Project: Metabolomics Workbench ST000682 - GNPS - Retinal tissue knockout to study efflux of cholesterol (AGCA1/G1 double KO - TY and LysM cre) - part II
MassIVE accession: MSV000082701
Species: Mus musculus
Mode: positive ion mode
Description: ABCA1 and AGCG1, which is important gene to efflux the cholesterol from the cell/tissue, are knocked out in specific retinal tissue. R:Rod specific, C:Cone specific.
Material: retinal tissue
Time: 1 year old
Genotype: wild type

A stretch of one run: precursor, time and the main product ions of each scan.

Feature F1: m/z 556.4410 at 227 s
mass = 251.0921 | y = 11
mass = 269.1012 | y = 10
mass = 371.2250 | y = 18
mass = 395.3856 | y = 27
mass = 414.2689 | y = 100
mass = 450.3414 | y = 62
mass = 455.3282 | y = 9
mass = 455.3698 | y = 33
mass = 539.3878 | y = 9
mass = 556.4365 | y = 74

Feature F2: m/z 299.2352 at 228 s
mass = 119.0853 | y = 100
mass = 123.0762 | y = 17
mass = 130.9387 | y = 94
mass = 130.9477 | y = 18
mass = 157.1048 | y = 23
mass = 171.1217 | y = 29
mass = 175.1120 | y = 27
mass = 175.1452 | y = 49
mass = 187.0040 | y = 43
mass = 299.2396 | y = 38

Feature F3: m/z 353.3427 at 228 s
mass = 74.0977 | y = 8
mass = 149.1323 | y = 7
mass = 187.0018 | y = 7
mass = 293.1974 | y = 8
mass = 299.1426 | y = 6
mass = 299.3098 | y = 10
mass = 310.3110 | y = 100
mass = 319.3017 | y = 33
mass = 336.1195 | y = 7
mass = 336.3263 | y = 71

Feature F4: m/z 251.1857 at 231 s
mass = 59.0523 | y = 22
mass = 121.0292 | y = 12
mass = 132.1382 | y = 100
mass = 149.0188 | y = 14
mass = 149.0280 | y = 9
mass = 149.0614 | y = 13
mass = 177.0566 | y = 2
mass = 251.1828 | y = 10

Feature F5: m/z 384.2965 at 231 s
mass = 59.0508 | y = 7
mass = 149.0211 | y = 9
mass = 312.2260 | y = 6
mass = 312.2873 | y = 5
mass = 312.3260 | y = 100
mass = 324.2029 | y = 7
mass = 324.3225 | y = 38
mass = 367.2724 | y = 15
mass = 367.3569 | y = 8
mass = 384.3003 | y = 5

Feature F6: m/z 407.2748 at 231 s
mass = 129.1050 | y = 6
mass = 149.0225 | y = 6
mass = 302.1458 | y = 15
mass = 312.3270 | y = 100
mass = 324.3250 | y = 32
mass = 367.2684 | y = 20
mass = 367.3596 | y = 7
mass = 384.3368 | y = 45
mass = 384.3572 | y = 10
mass = 407.2809 | y = 47

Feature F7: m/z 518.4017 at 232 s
mass = 159.0648 | y = 42
mass = 312.3281 | y = 82
mass = 324.3258 | y = 63
mass = 367.2710 | y = 25
mass = 381.3029 | y = 32
mass = 384.3303 | y = 59
mass = 407.2780 | y = 100
mass = 441.3282 | y = 24
mass = 464.3612 | y = 33
mass = 483.3696 | y = 33

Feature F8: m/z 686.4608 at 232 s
mass = 149.0226 | y = 65
mass = 223.0619 | y = 16
mass = 279.1572 | y = 42
mass = 312.3240 | y = 35
mass = 355.0667 | y = 41
mass = 371.1013 | y = 60
mass = 391.2844 | y = 100
mass = 407.2762 | y = 25
mass = 483.3651 | y = 18
mass = 628.1954 | y = 23

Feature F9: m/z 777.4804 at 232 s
mass = 149.0229 | y = 42
mass = 179.1062 | y = 21
mass = 219.1746 | y = 96
mass = 279.1583 | y = 46
mass = 355.0690 | y = 19
mass = 371.1004 | y = 27
mass = 391.2835 | y = 100
mass = 524.2766 | y = 31
mass = 648.3312 | y = 58
mass = 777.4821 | y = 94

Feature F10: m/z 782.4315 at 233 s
mass = 179.1064 | y = 7
mass = 219.1750 | y = 34
mass = 279.1600 | y = 5
mass = 391.2844 | y = 15
mass = 468.2130 | y = 4
mass = 524.2736 | y = 11
mass = 592.2531 | y = 4
mass = 648.3277 | y = 25
mass = 777.4853 | y = 42
mass = 782.4277 | y = 100

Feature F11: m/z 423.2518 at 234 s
mass = 239.2345 | y = 2
mass = 311.2940 | y = 16
mass = 371.3087 | y = 2
mass = 385.2965 | y = 33
mass = 385.3386 | y = 2
mass = 402.2167 | y = 3
mass = 402.3206 | y = 100
mass = 402.3894 | y = 10
mass = 405.3732 | y = 3
mass = 423.2546 | y = 12

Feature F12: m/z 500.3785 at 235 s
mass = 59.0627 | y = 14
mass = 175.1305 | y = 14
mass = 385.2952 | y = 31
mass = 402.3208 | y = 100
mass = 423.2456 | y = 45
mass = 423.2877 | y = 17
mass = 423.3297 | y = 87
mass = 423.3805 | y = 16
mass = 483.3489 | y = 32
mass = 500.3714 | y = 54
